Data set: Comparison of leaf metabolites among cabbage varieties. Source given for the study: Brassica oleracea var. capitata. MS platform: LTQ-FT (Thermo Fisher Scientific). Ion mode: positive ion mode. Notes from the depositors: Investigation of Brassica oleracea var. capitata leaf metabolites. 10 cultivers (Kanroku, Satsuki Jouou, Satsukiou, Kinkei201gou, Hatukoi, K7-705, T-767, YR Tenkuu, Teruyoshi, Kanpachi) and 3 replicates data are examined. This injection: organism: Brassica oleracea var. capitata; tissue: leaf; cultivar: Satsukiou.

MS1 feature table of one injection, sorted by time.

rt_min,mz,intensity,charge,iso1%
38.18,377.032,2.1e4,-,-
38.18,726.377,1.2e4,-,-
38.18,376.008,5.7e3,-,-
38.21,1146.755,1.8e4,-,-
38.21,694.452,9.6e3,-,-
38.24,378.018,9.6e3,-,-
38.28,469.339,8.9e3,-,-
38.28,1123.749,7.1e3,-,-
38.31,338.341,2.4e4,-,-
38.31,308.000,2.4e4,-,-
38.31,712.499,2.1e4,-,-
38.31,758.571,9.6e3,-,-
38.34,685.466,7.8e3,-,-
38.37,728.367,1.2e4,-,-
38.37,711.482,7.4e3,-,-
38.40,381.035,3.4e4,-,-
38.40,843.455,1.3e4,-,-
38.40,1101.765,9.3e3,-,-
38.43,711.462,6.8e3,-,-
38.43,466.293,5.7e3,-,-
38.46,315.093,1.5e4,-,-
38.46,376.051,7.5e3,-,-
38.49,380.022,2.5e4,-,-
38.49,235.185,6.7e3,-,-
38.53,615.404,3.3e4,1,46
38.53,223.504,9.8e3,-,-
38.53,379.048,6.1e3,-,-
38.56,266.233,3.0e4,-,-
38.56,811.904,1.3e4,-,-
38.56,726.471,7.7e3,-,-
38.59,382.029,2.9e4,-,-
38.59,836.537,1.7e4,-,-
38.59,449.266,1.6e4,-,-
38.59,1119.656,1.5e4,-,-
38.59,726.377,1.3e4,-,-
38.59,612.289,1.0e4,-,-
38.62,266.232,4.4e4,-,-
38.62,253.086,4.1e4,-,-
38.62,343.266,1.1e4,-,-
38.62,810.454,9.9e3,-,-
